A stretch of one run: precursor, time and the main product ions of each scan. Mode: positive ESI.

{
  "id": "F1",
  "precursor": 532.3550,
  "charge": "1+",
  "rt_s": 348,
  "mass": [487.2555, 515.3387, 431.1692, 488.0335],
  "rel_int": [999, 242, 224, 23]
}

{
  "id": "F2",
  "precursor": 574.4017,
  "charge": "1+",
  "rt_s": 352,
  "mass": [556.3356, 557.3679, 514.1120, 497.3087, 516.3644, 487.1442, 566.4473, 488.3714, 515.1581, 437.3455, 539.2328, 512.4330, 530.2322, 507.2849, 467.0561, 269.1740, 451.3796, 301.3127, 542.0850, 504.1056, 523.3938, 494.7211, 485.3091, 398.3462, 459.5069, 524.6805],
  "rel_int": [999, 441, 96, 87, 66, 63, 62, 61, 55, 40, 39, 37, 34, 32, 30, 29, 28, 28, 27, 25, 24, 24, 24, 22, 22, 21]
}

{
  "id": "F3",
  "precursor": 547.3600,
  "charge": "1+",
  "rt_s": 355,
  "mass": [538.1734, 530.3755, 487.3426, 529.3724, 538.8976, 488.3810, 475.2197, 371.2424, 489.2386, 511.4049, 515.3883, 485.3407, 415.1759, 503.3695, 459.2097, 501.2776, 528.4213, 532.0496, 533.0085, 433.2675, 177.1267, 478.1378, 277.2224, 481.2720, 531.3646, 431.1500, 386.3108, 513.3840],
  "rel_int": [999, 520, 484, 465, 339, 152, 133, 58, 51, 47, 47, 45, 42, 39, 38, 36, 34, 30, 29, 27, 27, 24, 23, 23, 23, 22, 22, 21]
}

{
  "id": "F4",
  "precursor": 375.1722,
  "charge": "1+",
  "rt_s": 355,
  "mass": [319.1098, 375.1728, 263.0472],
  "rel_int": [999, 583, 462]
}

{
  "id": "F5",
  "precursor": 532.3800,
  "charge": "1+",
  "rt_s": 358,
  "mass": [515.3247, 487.2485, 431.1734, 403.1968, 488.0133],
  "rel_int": [999, 840, 211, 36, 23]
}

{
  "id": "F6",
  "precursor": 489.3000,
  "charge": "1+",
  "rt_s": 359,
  "mass": [377.1784, 376.1753, 321.1153, 133.0869, 320.1122, 375.1621, 294.9895, 388.1841, 133.0040, 171.1117, 199.0720, 422.6860, 346.3716, 457.2598, 439.3997, 90.8628, 157.9847],
  "rel_int": [999, 558, 205, 188, 167, 150, 137, 129, 129, 128, 128, 123, 122, 121, 119, 119, 109]
}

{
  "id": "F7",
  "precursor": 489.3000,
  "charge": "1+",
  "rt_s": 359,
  "mass": [472.3130, 433.2058, 471.3072, 432.2351, 377.1717, 376.1756, 359.3092, 431.2995, 375.2708],
  "rel_int": [999, 884, 879, 399, 101, 57, 46, 43, 22]
}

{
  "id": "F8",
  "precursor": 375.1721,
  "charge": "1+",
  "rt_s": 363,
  "mass": [319.1097, 375.1728, 263.0471],
  "rel_int": [999, 582, 468]
}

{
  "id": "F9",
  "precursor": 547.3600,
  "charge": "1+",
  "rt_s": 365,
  "mass": [487.2958, 530.3340, 529.3647, 488.4407, 479.2290, 481.0119, 538.6357, 458.8781, 525.9131, 263.1212, 491.2012, 489.2471, 431.4762, 503.3021, 469.1245, 528.7509, 135.1198, 139.1288, 398.4326, 471.2845, 515.2568, 237.2473, 311.2519, 541.0015, 545.0479, 498.9435, 417.3549, 404.2661],
  "rel_int": [999, 591, 397, 269, 234, 130, 85, 75, 61, 57, 53, 53, 52, 48, 45, 45, 37, 36, 35, 35, 35, 32, 31, 30, 29, 28, 27, 24]
}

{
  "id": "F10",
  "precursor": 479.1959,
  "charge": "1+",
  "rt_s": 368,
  "mass": [423.0998, 447.1483, 479.2019, 339.1642, 369.1430, 391.0915, 367.0455, 193.1396, 424.0767],
  "rel_int": [999, 367, 148, 132, 70, 54, 48, 23, 21]
}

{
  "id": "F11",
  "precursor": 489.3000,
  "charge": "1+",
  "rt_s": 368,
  "mass": [433.2317, 432.2722, 472.3363, 471.3225, 377.1361, 376.1504, 431.2061],
  "rel_int": [999, 370, 287, 137, 118, 61, 37]
}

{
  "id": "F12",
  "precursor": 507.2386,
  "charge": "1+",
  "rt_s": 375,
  "mass": [414.7310, 400.0632, 400.7894, 498.9706, 489.2687, 406.2228, 449.2265, 498.3599, 391.9992, 446.9729],
  "rel_int": [999, 448, 115, 113, 79, 58, 50, 39, 37, 37]
}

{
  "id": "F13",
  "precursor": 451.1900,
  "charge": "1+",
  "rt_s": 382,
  "mass": [117.0100, 147.0208, 245.0226, 243.0185, 244.0218, 118.0133, 419.1659, 165.0317, 148.0237, 119.0142, 363.1035, 149.0258, 355.1915, 97.0046, 179.0474, 213.0081, 215.0117, 149.0352, 167.0353, 166.0349, 180.0515, 389.1561, 214.0107, 151.0408, 373.2046, 331.1317, 181.0512, 198.0595],
  "rel_int": [999, 443, 425, 381, 366, 280, 231, 200, 165, 161, 119, 100, 97, 93, 91, 86, 82, 81, 73, 69, 59, 59, 52, 46, 45, 43, 41, 35]
}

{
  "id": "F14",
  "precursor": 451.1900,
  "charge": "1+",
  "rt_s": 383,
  "mass": [242.9854, 245.0029, 243.9889, 419.1227, 418.1711, 146.9796, 147.9995, 417.1323, 148.9986, 165.0168, 212.9875, 433.3735, 151.1673, 363.1741, 117.0649, 395.0646],
  "rel_int": [999, 826, 744, 484, 130, 122, 51, 48, 46, 42, 38, 34, 25, 24, 23, 20]
}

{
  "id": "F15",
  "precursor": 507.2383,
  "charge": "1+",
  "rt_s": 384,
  "mass": [498.8849, 489.4673, 400.3955, 449.3009, 447.1703, 369.3881, 477.1906, 490.5342, 479.3703, 291.6803, 391.4106, 423.3373, 383.3778, 414.7468, 444.7928, 379.2549, 205.2269, 213.2461, 433.2326, 195.1979, 351.2653, 451.0137, 279.2225, 481.0957, 342.9656, 445.4306, 487.6761, 229.2532],
  "rel_int": [999, 368, 265, 218, 116, 83, 79, 69, 57, 55, 54, 51, 44, 36, 36, 36, 35, 31, 31, 28, 26, 26, 26, 23, 22, 22, 21, 21]
}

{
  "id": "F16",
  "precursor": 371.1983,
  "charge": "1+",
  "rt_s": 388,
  "mass": [215.0681, 371.1959, 159.0310, 165.0443, 315.1317, 211.0199, 83.0624, 101.0377, 354.9808, 353.2555, 271.1509],
  "rel_int": [999, 526, 489, 88, 67, 64, 61, 51, 43, 29, 20]
}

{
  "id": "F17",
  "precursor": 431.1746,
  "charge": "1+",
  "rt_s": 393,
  "mass": [335.1493, 375.0790, 271.2097, 319.0266, 241.1855, 279.0865, 215.1234, 353.2301, 243.0732, 223.0660, 159.0544, 413.4060],
  "rel_int": [999, 933, 376, 182, 155, 149, 145, 73, 61, 39, 34, 32]
}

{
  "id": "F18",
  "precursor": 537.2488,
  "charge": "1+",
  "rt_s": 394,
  "mass": [437.1077, 519.3617, 479.2258, 437.8411, 528.5021, 520.2372, 477.1968, 428.6678, 504.0063, 527.8721, 501.4221, 518.4982, 449.3444, 461.3368, 493.2400, 529.1321, 491.4348, 281.0082, 433.1824, 407.3444, 341.3617, 393.2712, 293.2531, 478.3602, 340.2919, 349.4305, 463.2807, 474.7039],
  "rel_int": [999, 319, 302, 228, 199, 186, 176, 72, 67, 61, 53, 53, 48, 44, 42, 41, 36, 35, 31, 30, 29, 29, 28, 27, 26, 26, 26, 24]
}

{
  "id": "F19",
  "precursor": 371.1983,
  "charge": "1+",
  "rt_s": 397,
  "mass": [215.0795, 371.1953, 158.9820, 353.2412, 315.2358, 211.1189, 311.0835, 165.0992, 271.2194, 354.2784, 283.1216, 101.1252, 313.0922, 335.3155, 259.1592, 327.2388, 355.2573, 177.1363, 269.3147, 362.2383, 133.1078, 325.2811],
  "rel_int": [999, 650, 520, 209, 85, 81, 68, 67, 56, 54, 53, 47, 45, 42, 37, 35, 34, 25, 24, 23, 22, 21]
}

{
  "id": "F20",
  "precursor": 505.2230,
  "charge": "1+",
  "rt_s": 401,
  "mass": [488.3248, 487.4601, 486.5791, 449.0339, 405.1028, 433.9865, 469.4007, 428.2763, 445.2791, 447.3799, 443.3516, 431.2632, 331.0287, 470.5368, 489.0481, 275.0583],
  "rel_int": [999, 544, 84, 75, 65, 56, 47, 37, 36, 33, 30, 29, 24, 23, 22, 21]
}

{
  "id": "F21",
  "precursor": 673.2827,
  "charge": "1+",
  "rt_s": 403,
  "mass": [561.1575, 617.2196, 505.0945, 387.1494, 331.0864, 673.2826, 198.9925],
  "rel_int": [999, 676, 231, 195, 170, 134, 64]
}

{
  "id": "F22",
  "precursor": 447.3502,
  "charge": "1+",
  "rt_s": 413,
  "mass": [431.4872, 430.4857, 209.1281, 348.6913, 210.1037, 131.0162, 429.4146, 129.0541, 192.0700, 191.0826, 290.1202, 401.3409, 402.3465, 141.1032, 148.0809, 428.2518, 439.7371, 289.1286, 193.0599, 142.1594, 340.1801, 163.0779, 208.1436, 308.2513, 132.1126, 400.3979, 182.1232, 85.0993],
  "rel_int": [999, 898, 880, 503, 457, 423, 408, 349, 217, 193, 134, 116, 115, 102, 102, 101, 95, 90, 71, 61, 59, 58, 50, 36, 36, 35, 33, 33]
}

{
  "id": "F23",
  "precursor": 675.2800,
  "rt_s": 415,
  "mass": [619.1982, 568.8187, 618.3983, 563.1436, 619.8132, 560.3966],
  "rel_int": [999, 348, 119, 66, 24, 20]
}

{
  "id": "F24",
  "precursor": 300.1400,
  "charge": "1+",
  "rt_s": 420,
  "mass": [100.0755],
  "rel_int": [999]
}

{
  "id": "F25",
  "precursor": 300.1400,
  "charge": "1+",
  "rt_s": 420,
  "mass": [282.1988, 283.1068, 228.2442, 240.2732, 254.1647, 264.1829, 271.1111, 241.1217, 199.2303, 258.0999, 212.2125, 100.1302, 272.3017, 90.1110, 280.8836, 214.0968, 155.1033, 256.1153, 268.2274, 225.1387, 257.1403, 242.1387, 265.2990, 123.1454, 200.1026, 223.0094, 159.1547, 243.2048],
  "rel_int": [999, 762, 463, 269, 160, 113, 93, 87, 75, 73, 71, 70, 68, 68, 64, 59, 58, 54, 53, 52, 39, 35, 35, 35, 33, 31, 29, 29]
}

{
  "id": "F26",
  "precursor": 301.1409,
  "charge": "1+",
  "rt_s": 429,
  "mass": [301.1432, 283.2056, 240.2329, 255.2118],
  "rel_int": [999, 24, 16, 11]
}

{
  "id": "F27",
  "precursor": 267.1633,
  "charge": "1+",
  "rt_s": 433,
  "mass": [249.1343, 169.0565, 211.0954, 197.1385, 209.0993, 123.1211, 225.1248, 221.1546, 183.1707, 231.2230, 203.1786, 207.1165, 239.1966, 185.2109, 176.1664, 179.1372, 137.0880, 151.1530, 166.9941, 193.1047, 171.2240, 111.0997, 127.1200, 149.1826, 205.1933, 191.2281, 235.1343, 153.1940],
  "rel_int": [999, 631, 507, 295, 275, 272, 272, 215, 185, 145, 119, 115, 80, 80, 72, 69, 67, 66, 65, 64, 62, 50, 48, 48, 46, 43, 42, 42]
}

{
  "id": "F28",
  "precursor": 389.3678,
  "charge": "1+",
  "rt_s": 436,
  "mass": [389.3683, 133.1275, 162.1429, 179.1696, 372.3414, 325.3156, 132.1213, 298.3046, 343.3257, 371.3595, 161.1369, 178.1633],
  "rel_int": [999, 695, 392, 320, 91, 47, 36, 36, 33, 31, 20, 19]
}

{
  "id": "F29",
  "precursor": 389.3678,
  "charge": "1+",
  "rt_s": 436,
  "mass": [343.3505, 133.1170, 371.3614, 372.3379, 325.3002, 179.1480, 162.1503, 298.2582, 88.1009, 132.1050, 87.0561, 370.3603, 329.3344, 331.1783],
  "rel_int": [999, 842, 659, 523, 206, 155, 127, 104, 84, 33, 29, 22, 22, 21]
}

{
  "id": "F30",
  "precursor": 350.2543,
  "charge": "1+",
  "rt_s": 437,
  "mass": [171.1400, 218.1220, 143.1783, 144.1255, 332.2388, 115.0974, 333.1588],
  "rel_int": [999, 885, 59, 52, 48, 34, 20]
}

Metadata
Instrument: LTQ Velos ETD
Sample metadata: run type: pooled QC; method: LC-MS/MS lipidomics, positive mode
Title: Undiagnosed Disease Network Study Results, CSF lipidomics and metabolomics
